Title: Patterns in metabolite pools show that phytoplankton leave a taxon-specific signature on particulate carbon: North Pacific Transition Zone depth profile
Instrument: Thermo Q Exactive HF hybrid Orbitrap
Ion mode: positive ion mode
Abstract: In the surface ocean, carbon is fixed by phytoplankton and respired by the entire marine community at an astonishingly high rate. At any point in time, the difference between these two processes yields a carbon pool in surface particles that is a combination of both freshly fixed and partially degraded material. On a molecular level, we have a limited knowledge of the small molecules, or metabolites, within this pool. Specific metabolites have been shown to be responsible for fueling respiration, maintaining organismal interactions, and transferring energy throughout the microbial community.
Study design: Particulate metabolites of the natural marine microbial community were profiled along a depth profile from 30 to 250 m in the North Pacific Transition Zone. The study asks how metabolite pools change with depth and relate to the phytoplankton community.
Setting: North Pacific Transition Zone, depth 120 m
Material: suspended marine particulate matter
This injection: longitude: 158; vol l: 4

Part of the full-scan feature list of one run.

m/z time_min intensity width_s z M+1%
366.210 2.03 3.8e4 9 - -
131.162 2.03 3.4e4 20 - -
166.134 2.03 3.4e4 6 - -
167.107 2.04 2.0e5 11 - -
418.265 2.04 9.2e4 7 - -
301.115 2.04 6.9e4 5 - -
148.076 2.04 6.5e4 6 - -
107.086 2.04 5.7e4 46 - -
105.074 2.04 5.3e4 127 - -
166.123 2.04 3.8e4 9 - -
165.139 2.04 3.7e4 5 - -
143.049 2.04 3.6e4 10 - -
85.065 2.04 3.6e4 6 - -
153.139 2.04 3.6e4 15 - -
209.139 2.04 3.5e4 4 - -
279.019 2.04 3.3e4 16 - -
329.125 2.04 3.2e4 14 - -
180.102 2.06 1.1e5 12 - -
185.117 2.06 8.5e4 11 - -
149.096 2.06 3.7e4 19 - -
147.977 2.06 3.0e4 8 - -
133.076 2.07 3.4e4 7 - -
374.239 2.09 1.1e5 7 - -
173.117 2.09 5.5e4 7 - -
175.087 2.09 5.4e4 188 - -
126.086 2.09 3.9e4 8 - -
143.067 2.09 3.9e4 22 - -
151.035 2.09 3.8e4 10 - -
206.129 2.09 3.5e4 5 - -
115.050 2.09 3.3e4 15 - -
302.196 2.10 1.7e5 7 - -
73.077 2.10 6.9e4 18 - -
402.137 2.10 6.1e4 5 - -
313.044 2.10 4.5e4 26 - -
95.050 2.10 4.4e4 8 - -
173.128 2.10 3.9e4 4 - -
144.077 2.10 3.5e4 5 - -
100.051 2.10 3.2e4 12 - -
152.128 2.12 1.0e5 5 - -
206.027 2.12 7.5e4 5 - -
340.761 2.12 5.7e4 7 - -
272.150 2.12 4.0e4 15 - -
173.092 2.13 5.9e4 5 - -
230.175 2.15 1.4e5 6 - -
212.164 2.15 1.4e5 6 - -
214.180 2.15 5.4e4 4 - -
240.171 2.15 4.4e4 15 - -
281.888 2.15 4.2e4 19 - -
166.117 2.15 3.9e4 7 - -
326.844 2.16 1.8e5 116 - -
236.916 2.16 1.6e5 123 - -
397.303 2.16 1.5e5 11 2 29
340.259 2.16 1.3e5 8 - -
318.191 2.16 1.1e5 15 - -
453.343 2.16 1.0e5 13 - -
679.512 2.16 9.1e4 9 1 37
160.133 2.16 8.3e4 5 - -
155.118 2.16 7.1e4 19 - -
456.884 2.16 7.0e4 33 - -
145.076 2.16 6.0e4 57 - -
313.186 2.16 5.5e4 4 - -
446.865 2.16 4.0e4 116 - -
126.055 2.16 3.7e4 10 - -
71.061 2.16 3.6e4 10 - -
253.191 2.16 3.3e4 5 - -
167.101 2.16 3.0e4 6 - -
133.086 2.18 8.3e4 4 - -
330.212 2.18 6.6e4 5 - -
331.202 2.18 3.7e4 17 - -
177.055 2.18 3.4e4 11 - -
236.910 2.18 3.4e4 11 - -
127.075 2.21 1.1e5 13 - -
203.129 2.21 3.2e4 10 - -
223.094 2.23 1.5e5 11 - -
172.097 2.23 1.2e5 6 - -
121.065 2.23 1.1e5 14 - -
266.223 2.23 8.3e4 545 - -
166.102 2.23 5.7e4 5 - -
244.263 2.23 5.2e4 44 - -
313.143 2.23 3.7e4 10 - -
115.123 2.23 3.1e4 8 - -
198.053 2.24 2.0e5 5 - -
222.053 2.24 1.5e5 5 - -
129.070 2.24 1.3e5 11 - -
246.170 2.24 7.7e4 15 - -
119.069 2.24 4.7e4 8 - -
421.233 2.24 3.5e4 9 - -
315.043 2.24 3.5e4 12 - -
204.113 2.26 4.3e4 140 - -
244.133 2.26 4.1e4 11 - -
132.081 2.26 4.0e4 11 - -
117.070 2.27 1.4e5 15 - -
126.091 2.27 1.4e5 23 - -
167.081 2.27 8.4e4 53 - -
190.097 2.27 7.6e4 71 - -
302.114 2.27 7.6e4 5 - -
265.143 2.27 6.0e4 32 - -
107.049 2.27 5.2e4 73 - -
108.056 2.27 4.2e4 32 - -
153.077 2.29 1.7e5 17 - -
155.107 2.29 1.6e5 11 - -
105.070 2.29 1.5e5 13 - -
279.165 2.29 1.4e5 4 - -
151.087 2.29 1.3e5 141 - -
142.086 2.29 1.3e5 307 - -
164.082 2.29 1.0e5 14 - -
135.080 2.29 1.0e5 13 - -
120.081 2.29 7.7e4 17 - -
269.159 2.29 7.0e4 4 - -
362.217 2.29 6.4e4 22 - -
304.175 2.29 6.4e4 8 - -
138.099 2.29 4.8e4 8 - -
106.065 2.29 4.3e4 33 - -
201.112 2.30 2.0e5 6 - -
95.086 2.30 1.7e5 13 - -
264.159 2.30 1.7e5 11 - -
216.159 2.30 1.6e5 4 - -
137.071 2.30 1.5e5 8 - -
138.103 2.30 1.3e5 17 - -
98.060 2.30 1.3e5 8 - -
189.113 2.30 1.2e5 82 - -
181.108 2.30 1.2e5 32 - -
180.113 2.30 9.2e4 95 - -
93.070 2.30 9.1e4 16 - -
162.103 2.30 9.0e4 134 - -
174.113 2.30 8.4e4 5 - -
178.097 2.30 8.2e4 131 - -
141.091 2.30 7.6e4 5 - -
142.123 2.30 7.3e4 18 - -
181.097 2.30 6.7e4 39 - -
205.109 2.30 6.5e4 134 - -
195.113 2.30 6.5e4 10 - -
141.102 2.30 6.5e4 30 - -
97.065 2.30 6.4e4 42 - -
152.107 2.30 6.3e4 13 - -
216.124 2.30 6.1e4 38 - -
163.087 2.30 5.9e4 67 - -
242.139 2.30 5.5e4 10 - -
219.124 2.30 5.4e4 108 - -
258.170 2.30 5.0e4 6 - -
183.113 2.30 4.9e4 18 - -
234.134 2.30 4.6e4 31 - -
194.092 2.30 4.4e4 15 - -
109.065 2.30 4.1e4 39 - -
243.134 2.30 4.0e4 11 - -
211.144 2.32 2.1e5 4 - -
300.192 2.32 2.1e5 5 - -
204.123 2.32 1.8e5 5 - -
169.086 2.32 1.7e5 5 - -
174.070 2.32 1.5e5 4 - -
290.160 2.32 1.5e5 4 - -
263.111 2.32 1.4e5 4 - -
112.076 2.32 1.3e5 12 - -
148.087 2.32 1.3e5 137 - -
82.066 2.32 1.2e5 62 - -
191.093 2.32 1.1e5 18 - -
156.102 2.32 1.1e5 6 - -
316.285 2.32 1.1e5 5 - -
280.154 2.32 1.1e5 5 - -
259.255 2.32 1.1e5 5 - -
207.996 2.32 1.0e5 4 - -
196.144 2.32 1.0e5 5 - -
300.180 2.32 1.0e5 7 - -
175.098 2.32 9.6e4 11 - -
166.086 2.32 9.6e4 11 - -
321.157 2.32 8.5e4 5 - -
202.108 2.32 8.4e4 9 - -
169.097 2.32 8.0e4 24 - -
193.109 2.32 7.9e4 107 - -
227.139 2.32 7.9e4 52 - -
231.124 2.32 7.9e4 7 - -
197.122 2.32 7.8e4 4 - -
166.109 2.32 7.6e4 6 - -
232.119 2.32 7.5e4 15 - -
176.082 2.32 7.3e4 15 - -
286.629 2.32 7.3e4 4 - -
144.102 2.32 7.3e4 13 - -
256.166 2.32 7.2e4 15 - -
244.154 2.32 7.1e4 19 - -
128.107 2.32 6.7e4 8 - -
170.092 2.32 6.7e4 21 - -
329.280 2.32 6.6e4 26 - -
246.134 2.32 6.3e4 54 - -
152.071 2.32 6.2e4 37 - -
281.186 2.32 6.1e4 6 - -
209.129 2.32 6.1e4 13 - -
149.071 2.32 6.1e4 34 - -
114.055 2.32 6.1e4 34 - -
226.107 2.32 5.9e4 11 - -
199.097 2.32 5.5e4 5 - -
221.128 2.32 5.4e4 50 - -
225.123 2.32 5.4e4 24 - -
261.160 2.32 5.0e4 44 - -
184.097 2.32 5.0e4 8 - -
288.144 2.32 4.9e4 88 - -
150.091 2.32 4.8e4 56 - -
164.093 2.32 4.6e4 77 - -
169.108 2.32 4.6e4 50 - -
218.103 2.32 4.6e4 11 - -
149.060 2.32 4.4e4 31 - -
